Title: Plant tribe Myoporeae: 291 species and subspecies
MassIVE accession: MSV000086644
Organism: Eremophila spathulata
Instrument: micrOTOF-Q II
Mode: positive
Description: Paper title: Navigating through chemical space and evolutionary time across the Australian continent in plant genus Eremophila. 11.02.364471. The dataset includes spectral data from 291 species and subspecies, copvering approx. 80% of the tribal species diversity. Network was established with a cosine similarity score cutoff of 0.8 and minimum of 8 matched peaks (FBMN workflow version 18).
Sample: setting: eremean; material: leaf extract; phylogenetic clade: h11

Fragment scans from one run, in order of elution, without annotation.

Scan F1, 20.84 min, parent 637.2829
525.1810/14%; 580.7751/7%; 581.2334/100%; 582.2379/37%; 583.3087/6%

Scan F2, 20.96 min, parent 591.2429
277.1685/100%; 575.4633/98%

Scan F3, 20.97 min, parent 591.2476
382.6874/100%; 551.3569/98%; 589.2267/83%

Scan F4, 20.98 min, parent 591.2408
511.1143/100%

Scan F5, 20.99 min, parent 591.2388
489.5406/100%; 531.2296/79%

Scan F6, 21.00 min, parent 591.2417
492.5738/100%

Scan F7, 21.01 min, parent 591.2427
397.7127/100%

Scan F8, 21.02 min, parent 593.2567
165.1607/6%; 461.3082/7%; 502.9792/7%; 573.6381/7%; 574.7107/8%; 591.2527/100%

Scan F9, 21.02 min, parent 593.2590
533.2537/12%; 534.1663/10%; 591.2535/100%; 591.5079/9%

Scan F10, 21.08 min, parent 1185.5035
593.2721/100%; 594.2803/36%; 595.2816/11%

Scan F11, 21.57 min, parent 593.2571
525.2237/25%; 533.2515/100%; 533.3021/56%; 534.2502/54%; 574.4904/23%

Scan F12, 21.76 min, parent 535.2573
250.1475/6%; 283.1913/5%; 496.3426/5%; 507.2808/5%; 535.2651/100%

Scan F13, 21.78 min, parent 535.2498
535.2660/100%; 535.5430/5%

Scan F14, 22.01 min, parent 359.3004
57.0677/9%; 58.0283/4%; 67.0532/16%; 69.0674/20%; 71.0860/97%; 72.0894/8%; 81.0696/53%; 83.0850/28%; 85.1011/100%; 86.1031/4%; 95.0847/79%; 96.0952/6%; 97.1010/45%; 99.1170/17%; 101.0618/6%; 103.0813/4%; 109.1007/49%; 110.1062/5%; 111.1156/14%; 113.1330/8%; 123.1152/28%; 124.1468/5%; 125.1294/6%; 127.1482/7%; 137.1339/14%; 155.1982/4%; 163.0999/6%; 169.2057/4%; 179.1770/5%; 249.2544/4%; 267.2721/20%; 268.2768/6%; 285.2774/10%; 286.2831/7%; 341.3058/25%; 342.3071/5%

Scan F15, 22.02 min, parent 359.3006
67.0545/19%; 69.0692/21%; 71.0844/100%; 72.0868/8%; 81.0691/41%; 83.0853/37%; 85.0662/8%; 85.1005/88%; 86.1021/4%; 95.0857/77%; 96.0883/8%; 97.0995/37%; 99.1193/11%; 109.1004/39%; 111.1184/10%; 113.1307/5%; 123.1185/12%; 125.1330/5%; 137.1295/11%; 249.2659/8%; 267.2629/26%; 285.2828/10%; 341.2993/19%

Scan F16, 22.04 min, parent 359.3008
57.0714/6%; 67.0536/15%; 69.0715/11%; 71.0852/98%; 72.0869/12%; 75.0453/5%; 81.0700/50%; 83.0845/42%; 85.0666/8%; 85.1012/69%; 95.0851/100%; 96.0914/8%; 97.1030/43%; 98.1073/5%; 99.1171/14%; 109.1001/38%; 110.1034/7%; 111.1162/25%; 113.1322/5%; 123.1158/19%; 127.1472/6%; 137.1392/6%; 151.1485/10%; 155.1811/5%; 166.1799/4%; 169.1977/4%; 267.2665/21%; 268.2738/6%; 285.2802/9%; 341.3087/21%; 342.2977/6%

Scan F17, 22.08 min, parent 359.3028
57.0713/16%; 67.0545/22%; 69.0687/10%; 71.0857/100%; 75.0487/10%; 81.0689/37%; 83.0873/27%; 84.0903/4%; 85.1016/87%; 95.0855/92%; 96.0861/7%; 97.1004/42%; 99.1201/9%; 109.1024/53%; 111.1158/21%; 113.1333/6%; 123.1171/25%; 137.1295/7%; 138.1293/6%; 151.1459/5%; 213.8509/5%; 249.2601/10%; 267.2676/34%; 285.2837/5%; 286.2702/6%; 341.3081/18%; 342.3002/5%

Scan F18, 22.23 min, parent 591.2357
189.1544/86%; 259.1996/100%; 313.2724/86%; 559.2026/88%

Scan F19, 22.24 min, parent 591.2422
231.2059/76%; 259.2111/88%; 333.2397/100%; 531.2415/72%; 546.2469/72%; 572.7977/81%

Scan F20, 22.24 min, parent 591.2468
259.2176/93%; 313.2595/73%; 313.2951/100%

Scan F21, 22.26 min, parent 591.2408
251.1522/81%; 507.0298/78%; 531.2585/100%; 542.3993/79%

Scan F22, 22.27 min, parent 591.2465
259.2056/59%; 414.3663/55%; 559.2257/100%

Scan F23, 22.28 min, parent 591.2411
149.1267/88%; 151.0730/100%; 263.1581/88%; 531.2397/91%

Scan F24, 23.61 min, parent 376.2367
189.1173/43%; 292.1845/41%; 293.2026/43%; 302.1809/100%; 304.2131/36%

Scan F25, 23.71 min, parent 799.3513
207.1010/100%; 641.6252/16%; 726.5475/15%

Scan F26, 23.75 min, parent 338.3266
67.0565/24%; 69.0705/94%; 70.0708/10%; 71.0467/16%; 71.0839/44%; 72.0421/11%; 81.0692/30%; 83.0854/100%; 85.1022/23%; 86.0575/21%; 93.0699/14%; 95.0837/54%; 97.0660/21%; 97.1017/59%; 100.0733/31%; 107.0825/27%; 109.1015/26%; 111.0781/23%; 111.1157/33%; 114.0896/31%; 114.1272/9%; 121.1007/35%; 123.1189/21%; 125.0966/26%; 125.1299/9%; 128.1120/17%; 135.1175/47%; 139.1095/12%; 149.1299/13%; 153.1273/9%; 156.1364/13%; 163.1476/19%; 181.1534/10%; 185.1719/9%; 205.1919/10%; 303.2991/10%

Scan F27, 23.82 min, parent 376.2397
57.0666/48%; 209.1267/64%; 275.1680/30%; 292.1898/50%; 293.1706/44%; 302.1762/100%; 302.2814/27%

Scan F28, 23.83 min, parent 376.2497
209.1133/22%; 275.1918/24%; 292.2052/100%; 293.1892/58%; 302.1870/80%

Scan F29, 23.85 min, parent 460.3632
81.0688/14%; 95.0877/8%; 107.0832/7%; 109.1005/7%; 119.0859/6%; 121.1007/44%; 121.1448/4%; 122.1049/8%; 123.1134/5%; 133.0952/16%; 135.1127/9%; 149.1334/19%; 161.1338/7%; 175.1520/9%; 185.1357/8%; 193.1549/8%; 203.1411/37%; 204.1404/11%; 205.1939/77%; 206.1964/22%; 221.1512/100%; 222.1521/17%; 222.2010/7%; 223.1600/5%; 239.1639/60%; 240.1763/13%; 256.1908/22%

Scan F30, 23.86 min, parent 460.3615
81.0703/13%; 95.0830/9%; 109.0988/7%; 121.1014/29%; 149.1294/14%; 175.1430/7%; 203.1420/28%; 204.1444/9%; 205.1941/81%; 206.1968/15%; 221.1539/100%; 222.1618/14%; 223.1589/5%; 239.1639/39%; 240.1718/10%; 256.1947/20%

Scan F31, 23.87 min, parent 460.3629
81.0685/11%; 95.0841/9%; 121.1024/29%; 122.1033/6%; 135.1167/5%; 149.1313/14%; 175.1512/8%; 185.1312/7%; 193.1537/6%; 203.1427/31%; 204.1461/5%; 205.1968/75%; 206.1953/18%; 221.1526/100%; 222.1575/13%; 239.1655/39%; 240.1659/7%; 256.1899/18%

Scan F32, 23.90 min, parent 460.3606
81.0693/16%; 95.0848/9%; 109.0649/5%; 109.1025/6%; 121.1024/32%; 143.0914/4%; 145.1113/4%; 149.1336/6%; 175.1500/12%; 176.1331/5%; 185.1457/5%; 193.1561/15%; 203.1435/30%; 204.1557/7%; 205.1979/86%; 206.1944/20%; 221.1512/100%; 222.1590/17%; 239.1618/61%; 240.1633/9%; 256.1876/31%; 257.1948/10%

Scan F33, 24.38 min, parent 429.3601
95.0856/66%; 109.1059/51%; 135.1207/49%; 155.0975/34%; 159.1109/47%; 161.0935/34%; 172.1633/39%; 175.1128/35%; 178.1304/38%; 183.1211/47%; 213.1820/33%; 247.2372/36%; 253.1918/48%; 266.0041/36%; 393.3654/54%; 411.3496/100%; 412.3708/53%

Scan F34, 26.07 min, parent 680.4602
185.1745/6%; 495.2691/6%; 514.1877/6%; 551.3231/20%; 607.3875/46%; 608.3945/10%; 608.4927/6%; 609.4009/5%; 663.4484/100%; 664.4618/49%; 665.4377/8%

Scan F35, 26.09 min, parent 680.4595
495.3386/4%; 551.3345/5%; 552.3748/4%; 553.3019/5%; 607.3936/44%; 608.3757/12%; 608.4670/9%; 609.3918/5%; 663.4518/100%; 664.4532/47%; 665.4514/5%
